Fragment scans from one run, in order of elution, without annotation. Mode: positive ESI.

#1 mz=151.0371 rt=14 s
[82.0163]=541, [83.0197]=41, [86.9946]=990, [97.9911]=85, [100.0269]=774, [101.0238]=53, [105.0051]=999, [106.0018]=69, [110.0112]=124, [118.0364]=437, [119.0324]=76, [123.0159]=979, [125.0141]=157, [125.9659]=94, [128.0221]=888, [129.0240]=106, [130.0212]=122, [145.9983]=76, [146.0318]=612, [147.0363]=64, [151.0391]=48

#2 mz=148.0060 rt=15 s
[84.0463]=910, [84.0829]=999, [85.0504]=106, [85.0870]=25, [103.0577]=38, [106.0070]=24, [130.0183]=34, [130.0526]=112, [130.1067]=37

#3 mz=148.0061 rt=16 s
[84.0462]=999, [84.0826]=265, [86.9928]=52, [88.9922]=52, [89.0436]=36, [101.0202]=47, [101.0720]=41, [102.0592]=83, [130.0494]=62, [148.0060]=133

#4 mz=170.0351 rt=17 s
[96.0709]=430, [102.0027]=145, [105.0060]=102, [134.0646]=150, [137.0415]=209, [146.0318]=118, [152.0305]=252, [170.0331]=999

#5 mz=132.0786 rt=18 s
[86.0722]=18, [87.0575]=146, [87.0815]=105, [90.0571]=999, [91.0605]=30, [114.0676]=62, [115.0519]=34, [132.0790]=864

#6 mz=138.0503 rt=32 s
[82.0420]=195, [83.0254]=22, [92.0272]=64, [93.0104]=25, [94.0420]=284, [95.0453]=29, [110.0369]=999, [111.0386]=59, [112.0530]=36, [119.0371]=624, [120.0230]=39, [120.0370]=35, [128.0460]=24, [138.0501]=176

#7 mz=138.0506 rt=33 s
[82.0420]=224, [83.0263]=13, [92.0259]=62, [94.0419]=314, [95.0424]=20, [110.0367]=999, [111.0386]=55, [112.0528]=36, [119.0368]=805, [120.0221]=52, [120.0392]=50, [128.0472]=38, [138.0491]=239

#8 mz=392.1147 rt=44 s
[76.0234]=567, [84.0444]=231, [85.0311]=359, [86.0991]=139, [86.9918]=125, [109.0673]=135, [113.0302]=122, [116.0195]=415, [119.0385]=109, [125.0096]=99, [137.0461]=999, [141.0482]=102, [159.9832]=152, [160.0447]=96, [165.0012]=129, [193.0101]=310, [210.9964]=181, [215.0417]=112, [233.0626]=260, [243.9857]=152, [245.0412]=109, [245.0653]=270, [246.0622]=122, [246.9092]=158, [264.9766]=109, [310.0875]=168, [325.1535]=135, [392.1186]=264

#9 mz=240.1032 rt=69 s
[84.0875]=139, [97.0636]=40, [99.1098]=135, [117.0690]=212, [127.0510]=282, [129.0740]=88, [157.0719]=201, [163.0523]=135, [166.0657]=117, [168.0567]=113, [170.9101]=80, [172.9499]=121, [181.0875]=88, [190.9280]=183, [196.1153]=113, [203.1086]=73, [204.0809]=73, [206.9366]=154, [240.1064]=999

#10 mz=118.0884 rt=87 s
[85.9879]=166, [118.0896]=999

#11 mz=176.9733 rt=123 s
[84.9592]=186, [90.9508]=323, [91.0587]=131, [92.0608]=121, [93.0562]=91, [95.0883]=124, [97.0097]=118, [99.0288]=108, [103.9536]=46, [108.9579]=160, [116.9870]=124, [119.0890]=118, [126.9589]=118, [128.9528]=65, [130.0672]=999, [131.0720]=212, [131.9746]=101, [135.0047]=121, [148.0887]=98, [153.9568]=95, [158.0588]=310, [167.9732]=104

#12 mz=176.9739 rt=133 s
[79.0002]=125, [90.9511]=148, [91.0559]=790, [92.0570]=152, [115.0146]=133, [119.0506]=182, [120.0892]=182, [123.0403]=103, [130.0663]=999, [131.0706]=103, [135.9463]=125, [150.0134]=68, [151.0154]=72, [158.0623]=213

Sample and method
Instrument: maXis
Run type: pooled QC
Project: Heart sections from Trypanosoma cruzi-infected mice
